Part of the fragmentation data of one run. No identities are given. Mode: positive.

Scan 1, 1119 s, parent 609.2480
main peaks (>25%) at m/z 95.082	137.123	209.107	235.157	273.229	370.127	607.237	607.420.

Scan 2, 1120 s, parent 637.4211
main peaks (>25%) at m/z 273.221	301.214	303.235	319.227.
other peaks (<25%) at m/z 127.109	245.149	255.215	283.200	302.215	304.232.

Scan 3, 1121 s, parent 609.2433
main peaks (>25%) at m/z 253.238	591.255	592.307.

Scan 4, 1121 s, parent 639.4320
main peaks (>25%) at m/z 273.220	301.214	303.232	319.220.
other peaks (<25%) at m/z 127.109	133.100	255.210	283.206	302.217	304.229.

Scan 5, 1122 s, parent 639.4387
main peaks (>25%) at m/z 133.100	273.219	301.215	303.228.
other peaks (<25%) at m/z 127.108	255.207	283.204	302.212	304.237	319.230.

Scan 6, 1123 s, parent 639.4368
main peaks (>25%) at m/z 273.217	301.215	303.230.
other peaks (<25%) at m/z 109.100	127.110	133.100	255.204	302.220	304.238	319.225.

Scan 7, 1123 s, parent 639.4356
main peaks (>25%) at m/z 273.220	301.217	303.231.
other peaks (<25%) at m/z 127.113	133.099	255.208	302.216	304.232	319.225	320.230.

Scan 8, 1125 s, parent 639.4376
main peaks (>25%) at m/z 273.221	301.216	303.231.
other peaks (<25%) at m/z 133.101	147.116	255.211	274.229	302.216	304.230	319.230.

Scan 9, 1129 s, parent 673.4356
main peaks (>25%) at m/z 303.233	371.241.
other peaks (<25%) at m/z 133.096	209.162	301.215	304.230	321.238	335.272	353.230	372.238.

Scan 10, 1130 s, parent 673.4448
main peaks (>25%) at m/z 303.231	371.240.
other peaks (<25%) at m/z 133.107	141.116	301.225	304.230	319.228	335.220	339.247	372.241.

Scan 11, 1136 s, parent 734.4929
main peaks (>25%) at m/z 301.217	303.226	603.437	604.445	621.448	622.449.
other peaks (<25%) at m/z 273.225	381.260	399.231	621.538.

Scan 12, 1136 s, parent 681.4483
main peaks (>25%) at m/z 285.219	301.213	303.231	603.435	604.435	621.445.
other peaks (<25%) at m/z 127.108	133.104	273.223	622.450.

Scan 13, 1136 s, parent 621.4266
main peaks (>25%) at m/z 133.100	285.217	301.212	603.438	604.440.
other peaks (<25%) at m/z 127.108	255.205	273.217	286.225	303.231.

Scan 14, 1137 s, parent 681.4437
main peaks (>25%) at m/z 273.223	285.221	301.215	303.230	603.437	604.446	621.445.
other peaks (<25%) at m/z 127.110	133.101	622.440.

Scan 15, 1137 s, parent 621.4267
main peaks (>25%) at m/z 133.104	273.219	285.219	301.216	603.440	604.437.
other peaks (<25%) at m/z 127.111	255.208	302.218	303.233.

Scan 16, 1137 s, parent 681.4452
main peaks (>25%) at m/z 285.218	301.215	303.230	603.439	604.438	621.452	622.446.
other peaks (<25%) at m/z 255.205	273.222	286.223.

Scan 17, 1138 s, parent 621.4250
main peaks (>25%) at m/z 133.100	267.214	285.220	301.215	303.234	603.433	604.438.
other peaks (<25%) at m/z 245.154	273.215	286.223.

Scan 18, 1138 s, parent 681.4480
main peaks (>25%) at m/z 285.219	301.215	303.230	603.438	604.438	621.455	622.459.
other peaks (<25%) at m/z 133.099	255.211	273.225.

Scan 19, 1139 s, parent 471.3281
main peaks (>25%) at m/z 425.337	426.346.
other peaks (<25%) at m/z 201.170	205.155	219.180	247.165	407.341	453.327	454.331	471.323.

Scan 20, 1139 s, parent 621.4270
main peaks (>25%) at m/z 133.098	273.222	285.218	286.223	301.211	303.227	603.438	604.440.
other peaks (<25%) at m/z 283.202	302.219.

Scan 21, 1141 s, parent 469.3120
main peaks (>25%) at m/z 207.174	233.152.
other peaks (<25%) at m/z 177.160	189.163	201.169	205.155	234.160	235.163	423.326	425.346.

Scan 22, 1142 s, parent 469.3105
main peaks (>25%) at m/z 207.173	233.154.
other peaks (<25%) at m/z 175.146	187.149	189.162	205.156	234.156	423.324	424.322	425.338.

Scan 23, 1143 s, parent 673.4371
main peaks (>25%) at m/z 303.229	371.240.
other peaks (<25%) at m/z 133.102	304.233	317.212	319.224	335.216	337.264	353.249	372.241.

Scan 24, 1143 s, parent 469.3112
main peaks (>25%) at m/z 207.173	233.152.
other peaks (<25%) at m/z 175.148	187.147	189.163	205.157	234.157	235.169	423.324	424.328.

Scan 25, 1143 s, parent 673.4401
main peaks (>25%) at m/z 303.232	371.243.
other peaks (<25%) at m/z 133.101	304.238	305.228	317.211	335.226	339.254	353.229	372.239.

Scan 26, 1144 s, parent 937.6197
main peaks (>25%) at m/z 233.152	423.322	451.319	469.325	470.334.
other peaks (<25%) at m/z 234.154	235.176	424.325	452.322	471.340.

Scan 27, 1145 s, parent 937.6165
main peaks (>25%) at m/z 233.152	423.325	451.316	469.328	470.332.
other peaks (<25%) at m/z 234.159	405.305	424.332	452.321	471.338.

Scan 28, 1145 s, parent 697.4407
main peaks (>25%) at m/z 271.201	285.222	303.228	317.208	335.215	619.428	620.451	637.443.
other peaks (<25%) at m/z 133.099	299.193.

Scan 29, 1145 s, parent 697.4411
main peaks (>25%) at m/z 285.220	317.211	619.431	620.436	637.445.
other peaks (<25%) at m/z 133.100	271.204	299.204	303.228	335.219.

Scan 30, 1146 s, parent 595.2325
main peaks (>25%) at m/z 203.182	517.297	535.231	536.233.

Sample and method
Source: Eremophila enata
MS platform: micrOTOF-Q II
Preparation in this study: Leaf material extracted (weight normalised), 50% acetonitrile extract, LC-MS/MS on micrOTOF-Q II, used for feature-based molecular networking.
Setting: eremean
Material: leaf extract
Phylogenetic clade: h12
Project: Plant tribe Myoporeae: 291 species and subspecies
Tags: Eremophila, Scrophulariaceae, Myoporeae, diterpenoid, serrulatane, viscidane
